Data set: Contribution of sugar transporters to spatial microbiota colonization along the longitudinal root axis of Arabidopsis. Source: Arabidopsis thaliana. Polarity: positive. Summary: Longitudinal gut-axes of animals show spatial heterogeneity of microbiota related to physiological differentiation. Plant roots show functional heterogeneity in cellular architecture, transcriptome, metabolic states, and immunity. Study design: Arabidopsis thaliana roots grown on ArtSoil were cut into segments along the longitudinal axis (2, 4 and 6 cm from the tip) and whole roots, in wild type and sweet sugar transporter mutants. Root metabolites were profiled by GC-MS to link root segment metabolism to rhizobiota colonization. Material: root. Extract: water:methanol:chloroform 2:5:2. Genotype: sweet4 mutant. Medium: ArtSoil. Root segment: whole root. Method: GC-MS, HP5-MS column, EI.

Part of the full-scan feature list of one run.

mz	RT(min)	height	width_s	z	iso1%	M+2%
129.0	15.55	9.2e3	3	-	-	-
277.1	15.55	8.5e3	2	1	30	18
204.1	15.55	8.4e3	2	-	-	-
191.0	15.55	7.2e3	3	1	22	-
331.2	15.55	5.4e3	2	1	36	-
435.2	15.55	5.4e3	2	1	33	-
143.0	15.55	4.9e3	2	-	-	-
345.1	15.55	3.2e3	2	-	-	-
175.0	15.55	1.5e3	3	-	-	-
169.0	15.55	1.4e3	3	-	-	-
157.9	15.55	1.3e3	3	-	-	-
405.1	15.55	1.3e3	2	-	-	-
359.1	15.55	8.3e3	2	1	33	-
433.2	15.55	7.6e3	2	1	37	-
221.1	15.55	5.7e3	4	-	-	-
291.1	15.55	3.6e3	2	-	-	-
245.0	15.55	2.9e3	2	-	-	-
220.1	15.55	2.5e3	2	-	-	-
423.2	15.55	2.1e3	2	-	-	-
231.0	15.55	1.9e3	3	-	-	-
222.0	15.55	1.6e3	4	-	-	-
265.0	15.55	1.3e3	2	-	-	-
406.1	15.56	1.6e3	2	-	-	-
407.1	15.56	1.5e3	2	1	40	-
297.1	15.57	2.0e3	3	1	30	-
295.1	15.58	2.5e3	4	-	-	-
281.0	15.58	2.8e3	4	1	30	-
140.0	15.59	5.9e3	2	-	-	-
290.0	15.60	1.6e3	2	-	-	-
246.1	15.61	2.5e3	2	-	-	-
68.0	15.63	3.9e3	2	-	-	-
86.0	15.63	3.6e3	2	-	-	-
123.0	15.63	2.8e3	2	-	-	-
88.0	15.63	2.2e3	2	-	-	-
141.1	15.63	2.1e3	2	-	-	-
200.1	15.63	1.8e3	2	-	-	-
275.1	15.63	1.6e3	2	-	-	-
94.0	15.63	1.4e3	2	-	-	-
183.0	15.63	1.3e3	2	-	-	-
84.1	15.63	1.2e4	2	-	-	-
111.0	15.63	1.1e4	2	-	-	-
71.1	15.63	1.1e4	2	-	-	-
89.0	15.63	1.0e4	2	-	-	-
271.2	15.63	9.5e3	2	1	29	14
109.1	15.63	8.8e3	2	-	-	-
99.1	15.63	8.7e3	2	-	-	-
85.1	15.63	8.2e3	2	-	-	-
227.1	15.63	7.4e3	2	1	20	-
112.1	15.63	7.4e3	2	-	-	-
215.1	15.63	7.2e3	2	-	-	-
70.1	15.63	7.1e3	2	-	-	-
188.1	15.63	6.8e3	2	-	-	-
173.0	15.63	6.7e3	2	-	-	-
213.1	15.63	6.3e3	2	1	22	-
135.0	15.63	6.3e3	2	1	16	22
107.0	15.63	5.8e3	2	-	-	-
93.0	15.63	5.6e3	2	-	-	-
96.0	15.63	5.4e3	2	-	-	-
241.1	15.63	5.4e3	2	1	28	-
101.0	15.63	5.4e3	2	-	-	-
157.1	15.63	5.3e3	2	-	-	-
115.0	15.63	5.2e3	2	-	-	-
216.1	15.63	5.1e3	2	-	-	-
91.0	15.63	4.3e3	2	-	-	-
121.1	15.63	4.3e3	2	-	-	-
174.0	15.63	4.3e3	2	-	-	-
172.0	15.63	4.2e3	2	-	-	-
82.0	15.63	3.9e3	2	-	-	-
87.0	15.63	3.9e3	3	-	-	-
144.1	15.63	3.4e3	2	-	-	-
125.0	15.63	3.4e3	2	-	-	-
182.1	15.63	2.7e3	2	-	-	-
155.0	15.63	2.7e3	2	-	-	-
209.0	15.63	2.6e3	3	-	-	-
139.1	15.63	2.6e3	2	-	-	-
163.0	15.63	2.4e3	2	-	-	-
90.0	15.63	1.9e3	2	-	-	-
167.1	15.63	1.9e3	2	-	-	-
168.1	15.63	1.9e3	2	-	-	-
196.0	15.63	1.6e3	1	-	-	-
158.0	15.63	1.4e3	2	-	-	-
114.0	15.63	1.4e3	2	-	-	-
332.1	15.63	1.4e3	2	-	-	-
181.1	15.63	1.3e3	2	-	-	-
299.2	15.63	8.6e3	2	1	28	11
204.1	15.63	6.2e3	2	-	-	-
199.1	15.63	5.8e3	2	-	-	-
283.2	15.63	4.7e3	2	1	28	-
169.0	15.63	4.4e3	2	-	-	-
189.1	15.63	4.1e3	2	-	-	-
230.1	15.63	3.9e3	2	-	-	-
195.1	15.63	3.9e3	2	-	-	-
255.1	15.63	3.5e3	2	1	30	-
154.1	15.63	3.5e3	2	-	-	-
113.0	15.63	3.4e3	2	-	-	-
327.2	15.63	3.3e3	2	-	-	-
231.0	15.63	3.3e3	2	-	-	-
110.0	15.63	2.7e3	3	-	-	-
153.1	15.63	2.6e3	2	-	-	-
311.2	15.63	2.4e3	2	-	-	-
